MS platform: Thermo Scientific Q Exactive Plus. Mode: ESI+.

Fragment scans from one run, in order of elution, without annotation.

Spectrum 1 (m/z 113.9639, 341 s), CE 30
mz,intensity
51.6639,19
59.0724,19
60.8525,19
62.0656,23
68.3754,100
90.3531,20
97.4228,47

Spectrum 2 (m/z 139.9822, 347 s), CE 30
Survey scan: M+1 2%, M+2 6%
mz,intensity
97.8591,23
116.1355,23
116.9662,100
139.9825,52

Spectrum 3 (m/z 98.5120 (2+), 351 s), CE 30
mz,intensity
53.0392,8
55.0550,10
57.0343,5
57.9353,6
66.4277,5
67.9879,36
70.0658,10
71.0497,10
72.9377,13
79.0235,5
79.0546,35
81.0701,100
87.0039,27
90.9477,5
113.9637,14
131.9741,8
139.5462,5

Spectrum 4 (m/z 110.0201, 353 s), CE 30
mz,intensity
59.6664,75
71.9827,92
84.5783,80
97.0336,83
97.4251,100
104.0900,83

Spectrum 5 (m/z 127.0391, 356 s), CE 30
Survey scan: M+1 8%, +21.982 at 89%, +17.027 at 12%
mz,intensity
53.2773,43
69.3315,100
97.4249,96

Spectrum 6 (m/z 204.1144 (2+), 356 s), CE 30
mz,intensity
51.0827,4
58.9956,56
60.0451,17
60.0814,13
68.9211,15
77.2235,4
78.8053,4
81.8493,4
84.0815,6
85.0286,100
86.0965,4
86.9901,63
97.4228,8
105.0006,26
105.2605,4
125.0963,7
138.0554,6
149.0238,6
162.1133,6
176.2265,4
181.1119,19
185.0805,8
227.1278,13
233.0723,4
244.1545,39
286.2021,42
299.9750,4
319.4346,6
352.4694,5

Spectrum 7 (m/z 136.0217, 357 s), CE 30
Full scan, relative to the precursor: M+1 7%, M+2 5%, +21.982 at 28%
mz,intensity
52.8303,46
97.4251,61
110.3281,47
136.0220,100

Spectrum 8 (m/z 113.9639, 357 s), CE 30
mz,intensity
50.2226,94
51.2543,86
52.1286,95
64.8572,99
73.0354,91
77.3279,98
89.1882,100
93.8103,92
99.3078,86
107.2092,96

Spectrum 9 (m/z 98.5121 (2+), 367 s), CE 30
mz,intensity
52.2412,5
55.0549,11
57.9355,11
61.9047,5
70.0225,11
70.0657,10
71.0494,10
72.9377,7
79.0545,28
81.0702,100
87.0041,23
103.5580,6
113.9637,14
131.9744,10
132.8744,5
140.7794,5
152.7523,4
166.8351,5
180.4465,5

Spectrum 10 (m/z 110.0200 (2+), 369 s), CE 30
mz,intensity
69.1005,100
97.4221,56
97.4275,54
105.5594,44
105.7551,40
121.7649,46
123.5839,42
126.1309,40
127.4527,41
135.9793,44
162.4268,37
171.5575,41
196.4928,42

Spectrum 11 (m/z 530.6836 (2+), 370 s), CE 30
mz,intensity
86.0968,20
87.0554,18
102.0555,11
110.0713,90
110.0782,13
130.0651,45
132.0809,19
138.3830,9
156.0770,100
157.0807,13
159.0917,99
170.0604,17
222.9182,10
261.8080,9
267.1081,15
285.1184,17
319.5341,11
378.6679,10
399.0729,23
401.7423,11
454.2258,10
508.1757,15
516.6876,29
521.6772,18
522.1721,91
522.6736,21
530.6855,99
820.8687,10
901.8392,11

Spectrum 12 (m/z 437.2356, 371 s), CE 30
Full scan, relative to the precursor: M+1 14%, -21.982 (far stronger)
mz,intensity
70.0654,1
86.0965,1
314.7897,1
318.7154,1
437.2358,100

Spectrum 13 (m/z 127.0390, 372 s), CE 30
mz,intensity
61.5465,18
64.1550,22
65.2240,18
68.4492,100
74.8398,19
97.4237,47
108.8818,19
111.7976,21
122.5744,21

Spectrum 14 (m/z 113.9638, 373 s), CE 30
mz,intensity
60.6339,75
63.3568,79
68.7349,87
93.6987,100
97.4250,91

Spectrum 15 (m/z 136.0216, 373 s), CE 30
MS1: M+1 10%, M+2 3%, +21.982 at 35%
mz,intensity
52.9940,38
53.1065,35
136.0215,100

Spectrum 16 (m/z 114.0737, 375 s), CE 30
mz,intensity
51.9348,57
56.8530,49
64.8737,55
69.4901,70
69.4932,90
69.7877,54
70.7956,50
94.8295,56
97.4258,100
102.4520,55

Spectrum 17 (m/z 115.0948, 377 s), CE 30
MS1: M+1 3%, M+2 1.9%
mz,intensity
66.2361,81
85.8052,95
100.8597,89
104.1082,100

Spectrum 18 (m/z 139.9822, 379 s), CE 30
mz,intensity
53.1498,29
58.8038,32
64.7567,32
86.0329,34
86.2325,34
116.9660,100
139.9819,60

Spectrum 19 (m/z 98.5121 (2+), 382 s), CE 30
mz,intensity
55.0548,18
57.9353,11
67.9298,25
67.9339,28
70.0657,16
70.1158,7
71.0496,8
72.9376,15
78.1461,8
79.0546,48
81.0700,100
87.0041,37
88.0041,6
90.9476,11
110.7947,7
113.9637,22
116.9944,7
124.4743,7
131.9742,11
148.0191,6
152.6218,6
161.7866,7
168.1071,7

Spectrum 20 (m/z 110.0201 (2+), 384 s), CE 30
mz,intensity
51.8098,15
68.1936,100
74.9333,17
97.4254,50
131.6296,15
146.7616,16
148.1406,17
171.1059,22

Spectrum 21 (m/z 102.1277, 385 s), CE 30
mz,intensity
51.9032,20
68.3048,100
69.5995,18
97.4225,41
97.4280,28
98.7255,23

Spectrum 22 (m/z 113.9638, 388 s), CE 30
mz,intensity
59.1769,26
68.4474,100
88.7044,24
97.4230,63
97.4288,44

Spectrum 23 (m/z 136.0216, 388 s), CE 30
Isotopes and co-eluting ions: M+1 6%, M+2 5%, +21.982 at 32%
mz,intensity
54.3550,42
56.5860,38
62.6348,43
74.0207,53
104.1316,42
112.3147,44
120.4522,43
136.0217,100

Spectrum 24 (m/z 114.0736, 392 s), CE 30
mz,intensity
50.0954,100
54.9486,83
68.7993,90
85.1912,86
94.6317,85
108.8895,89

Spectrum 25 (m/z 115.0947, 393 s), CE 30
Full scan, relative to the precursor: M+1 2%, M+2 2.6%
mz,intensity
61.7680,96
65.6762,85
72.6803,73
83.6207,83
84.2034,86
97.4246,100

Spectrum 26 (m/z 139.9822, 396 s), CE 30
mz,intensity
100.0122,27
116.9658,68
119.4502,31
137.2656,29
139.9821,100

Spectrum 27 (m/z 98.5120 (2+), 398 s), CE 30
mz,intensity
53.0391,7
55.0548,11
57.9354,14
59.8962,6
68.5427,13
68.5467,19
70.0656,6
71.0497,9
72.9377,18
79.0544,35
81.0701,100
87.0042,24
97.0099,9
98.5123,13
113.9640,21
116.9946,6
131.9739,12
148.3242,6
154.9902,8

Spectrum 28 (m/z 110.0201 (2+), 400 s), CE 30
mz,intensity
55.7962,100
64.1563,94
117.6740,84
143.9179,80
149.2673,79
202.5760,88
215.4070,83

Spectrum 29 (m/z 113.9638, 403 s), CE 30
mz,intensity
68.2827,100
68.2867,47
74.0675,21
97.4218,36
97.4274,53
98.4218,26
105.9005,23
110.8482,27

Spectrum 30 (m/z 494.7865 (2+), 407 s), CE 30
mz,intensity
74.0608,4
84.0447,5
84.0810,17
86.0966,83
87.0554,8
90.0552,6
101.0709,3
128.1071,7
129.1022,31
173.1285,100
174.1319,4
201.1234,29
203.1393,14
226.1187,8
242.1499,6
244.1318,3
327.1702,3
332.0840,4
345.1780,3
394.7269,3
440.2540,3
441.2560,6
450.2633,9
450.7669,5
458.2623,4
485.7815,17
486.2819,11
494.7861,6
687.3975,3
699.4018,3
771.9720,3
786.4279,8
787.4449,4
788.4491,20
789.4561,10
790.4545,3

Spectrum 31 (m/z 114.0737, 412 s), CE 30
mz,intensity
54.4387,47
64.2135,51
69.9920,100
71.7460,54
91.5863,46
97.4267,74
111.8291,50

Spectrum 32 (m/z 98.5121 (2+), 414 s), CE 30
mz,intensity
53.0392,9
54.2127,5
55.0549,18
57.9355,10
59.5962,5
60.4616,6
62.1608,5
66.7040,5
70.0231,9
70.0656,18
71.0494,5
72.9376,13
79.0546,34
79.0586,5
81.0701,100
85.4602,6
87.0041,21
88.0040,5
96.0092,7
98.5120,6
113.9636,19
131.9748,10
193.2051,6

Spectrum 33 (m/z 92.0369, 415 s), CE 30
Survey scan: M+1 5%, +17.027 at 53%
mz,intensity
52.0187,67
70.0124,100
89.0017,76
90.0738,55

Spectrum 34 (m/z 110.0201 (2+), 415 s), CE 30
mz,intensity
65.7837,62
69.0171,58
69.5001,76
70.3701,100
85.6601,67
94.0661,69
97.0870,80
127.5919,78
129.2190,73
131.9683,69
168.0783,71
172.4248,73
175.9141,64

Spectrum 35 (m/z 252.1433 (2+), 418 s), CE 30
mz,intensity
55.0548,19
59.0497,10
60.0814,26
67.0547,10
70.6076,9
79.0550,9
81.0701,29
85.0286,100
86.9899,14
88.0395,9
93.0697,15
95.0858,10
98.9841,56
105.0004,13
107.0862,9
126.1859,8
144.1024,9
148.5966,27
161.6042,56
162.1124,24
163.6469,9
182.6278,79
183.1296,13
193.0843,10
221.6547,8
243.9039,9
284.1849,14
338.2321,22

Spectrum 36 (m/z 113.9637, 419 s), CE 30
mz,intensity
51.3798,27
51.8285,28
52.8256,27
68.2829,82
68.2868,100
72.0098,32
97.4247,92

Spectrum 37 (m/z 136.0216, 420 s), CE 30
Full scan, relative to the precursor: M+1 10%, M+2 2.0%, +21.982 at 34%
mz,intensity
56.6353,16
67.8581,100
67.8620,35
68.1101,18
97.4209,37
97.4274,42
136.0215,54

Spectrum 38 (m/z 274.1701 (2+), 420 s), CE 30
mz,intensity
51.4805,5
51.5892,5
55.4544,4
58.0419,10
73.0289,35
80.0549,25
89.0597,100
102.0676,17
107.0707,7
108.4753,5
133.0858,46
177.1120,8
336.5703,5
490.0882,6

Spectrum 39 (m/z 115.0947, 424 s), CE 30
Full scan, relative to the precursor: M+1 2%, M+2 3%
mz,intensity
60.4022,99
62.2693,94
81.1234,92
83.7594,100

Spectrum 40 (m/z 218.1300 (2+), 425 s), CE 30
mz,intensity
51.4471,3
56.8534,4
57.0704,10
58.9956,68
60.0812,13
69.0702,6
69.1697,10
80.4923,3
85.0286,100
86.0320,5
86.9900,71
87.6535,3
88.0218,6
88.1120,10
97.4223,6
105.0004,37
109.0594,4
135.1167,5
148.0880,5
162.1125,8
172.1327,14
194.6191,5
240.6967,4
255.1596,10
258.1691,14
272.1855,12
273.1904,4
314.2326,55
315.2351,11
